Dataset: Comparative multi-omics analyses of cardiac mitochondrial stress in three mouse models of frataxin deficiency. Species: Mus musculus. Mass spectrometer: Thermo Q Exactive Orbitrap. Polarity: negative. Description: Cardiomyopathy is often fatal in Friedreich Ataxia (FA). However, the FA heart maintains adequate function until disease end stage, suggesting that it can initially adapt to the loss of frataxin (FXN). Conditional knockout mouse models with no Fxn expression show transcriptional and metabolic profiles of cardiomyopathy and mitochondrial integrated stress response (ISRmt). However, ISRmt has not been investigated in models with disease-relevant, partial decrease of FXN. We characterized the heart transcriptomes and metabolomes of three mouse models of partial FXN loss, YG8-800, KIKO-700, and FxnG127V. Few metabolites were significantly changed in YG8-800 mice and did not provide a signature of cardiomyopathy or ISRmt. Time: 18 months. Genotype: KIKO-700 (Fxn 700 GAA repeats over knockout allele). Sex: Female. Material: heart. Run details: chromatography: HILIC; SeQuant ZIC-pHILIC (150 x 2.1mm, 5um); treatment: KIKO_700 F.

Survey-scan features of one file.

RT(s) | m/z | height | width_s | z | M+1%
16 | 122.025 | 3.2e5 | 15 | - | -
25 | 89.024 | 1.3e6 | 48 | - | -
26 | 122.025 | 3.2e5 | 33 | - | -
32 | 98.025 | 4.7e5 | 155 | - | -
54 | 122.025 | 2.7e5 | 24 | - | -
58 | 89.024 | 1.2e6 | 9 | - | -
64 | 155.002 | 1.6e5 | 84 | - | -
93 | 112.052 | 3.4e6 | 299 | - | -
93 | 117.019 | 1.4e6 | 271 | - | -
97 | 89.024 | 1.2e6 | 5 | - | -
97 | 150.998 | 6.8e5 | 230 | - | -
97 | 129.019 | 6.4e5 | 239 | - | -
97 | 122.025 | 2.6e5 | 22 | - | -
98 | 88.004 | 1.0e6 | 272 | - | -
112 | 89.024 | 1.2e6 | 50 | - | -
112 | 165.041 | 2.4e5 | 14 | - | -
113 | 417.322 | 2.7e6 | 11 | 1 | 24
113 | 374.245 | 2.7e5 | 11 | 1 | 23
114 | 434.266 | 3.6e5 | 10 | 1 | 22
114 | 389.291 | 3.0e5 | 13 | 1 | 26
114 | 350.125 | 1.6e5 | 13 | 1 | 13
115 | 426.967 | 5.9e5 | 9 | 1 | 9
115 | 397.086 | 2.1e5 | 13 | 1 | 18
115 | 541.359 | 1.9e5 | 11 | 1 | 25
117 | 265.148 | 8.9e6 | 10 | 1 | 13
118 | 483.317 | 2.9e5 | 14 | 1 | 28
119 | 283.264 | 1.1e6 | 16 | 1 | 20
119 | 239.060 | 2.2e5 | 24 | - | -
122 | 425.275 | 2.3e5 | 13 | 1 | 23
122 | 209.949 | 1.8e5 | 25 | - | -
124 | 255.233 | 8.8e5 | 18 | 1 | 16
124 | 122.025 | 2.4e5 | 46 | - | -
125 | 305.179 | 4.1e5 | 11 | 1 | 16
127 | 239.129 | 2.8e5 | 9 | 1 | 12
128 | 168.989 | 1.3e7 | 9 | 1 | 3
128 | 212.979 | 6.2e6 | 8 | 1 | 4
128 | 274.980 | 1.9e5 | 9 | - | -
134 | 199.170 | 9.0e5 | 10 | 1 | 12
142 | 213.150 | 2.2e5 | 10 | 1 | 12
143 | 171.139 | 1.0e6 | 10 | 1 | 11
143 | 162.982 | 4.3e5 | 9 | - | -
143 | 118.992 | 1.9e5 | 9 | - | -
151 | 157.123 | 1.3e6 | 12 | 1 | 10
151 | 89.024 | 1.1e6 | 37 | - | -
154 | 187.134 | 2.0e5 | 9 | 1 | 11
159 | 201.113 | 1.7e5 | 9 | 1 | 11
163 | 187.007 | 3.5e6 | 9 | 1 | 8
163 | 143.108 | 9.1e5 | 17 | 1 | 8
164 | 271.985 | 2.5e5 | 9 | 1 | 7
168 | 239.033 | 4.7e5 | 8 | 1 | 9
170 | 153.019 | 3.6e5 | 11 | - | -
170 | 122.025 | 2.2e5 | 22 | - | -
176 | 242.176 | 7.4e5 | 5 | 1 | 13
176 | 129.092 | 3.4e5 | 7 | 1 | 7
177 | 159.102 | 5.9e5 | 5 | - | -
179 | 145.087 | 1.7e5 | 5 | - | -
191 | 122.025 | 1.9e5 | 5 | - | -
192 | 89.024 | 1.1e6 | 26 | - | -
192 | 172.991 | 3.8e5 | 18 | - | -
193 | 112.986 | 7.9e6 | 22 | 1 | 2
204 | 115.076 | 2.2e5 | 46 | - | -
208 | 122.025 | 2.1e5 | 24 | - | -
209 | 234.098 | 1.6e5 | 26 | 1 | 10
210 | 121.041 | 2.1e5 | 25 | - | -
212 | 89.024 | 1.0e6 | 5 | - | -
217 | 241.083 | 1.5e5 | 28 | - | -
220 | 89.024 | 1.1e6 | 28 | - | -
222 | 137.024 | 3.1e5 | 30 | - | -
224 | 122.025 | 2.0e5 | 9 | - | -
230 | 188.986 | 1.7e5 | 17 | - | -
240 | 119.947 | 2.5e5 | 170 | - | -
250 | 131.071 | 3.5e5 | 28 | 1 | 8
252 | 146.966 | 8.2e5 | 193 | - | -
262 | 122.025 | 1.9e5 | 40 | - | -
265 | 114.936 | 3.8e5 | 7 | - | -
268 | 204.030 | 2.3e5 | 24 | 1 | 12
270 | 114.936 | 4.3e5 | 5 | 1 | 3
272 | 123.902 | 2.2e5 | 20 | - | -
278 | 179.035 | 2.3e5 | 23 | 1 | 12
286 | 111.020 | 1.6e6 | 20 | 1 | 7
288 | 162.077 | 6.5e5 | 18 | 1 | 7
293 | 192.066 | 2.1e5 | 20 | - | -
294 | 122.025 | 1.8e5 | 5 | - | -
295 | 233.103 | 5.3e5 | 18 | 1 | 10
301 | 206.085 | 3.3e6 | 18 | 1 | 9
301 | 122.025 | 1.8e5 | 14 | - | -
302 | 131.071 | 1.7e5 | 21 | 1 | 8
311 | 129.019 | 4.6e5 | 33 | - | -
314 | 124.991 | 3.4e5 | 5 | - | -
314 | 124.004 | 1.5e5 | 5 | - | -
318 | 88.004 | 8.8e5 | 8 | - | -
319 | 131.035 | 1.7e5 | 11 | - | -
321 | 348.092 | 3.1e5 | 18 | 1 | 13
322 | 326.110 | 4.2e7 | 17 | 1 | 13
322 | 302.066 | 1.3e7 | 19 | 1 | 11
322 | 266.089 | 9.2e6 | 17 | 1 | 11
322 | 312.095 | 1.1e6 | 18 | 1 | 12
322 | 533.186 | 9.2e5 | 14 | 1 | 23
322 | 135.044 | 3.9e5 | 19 | - | -
322 | 112.999 | 3.2e5 | 8 | - | -
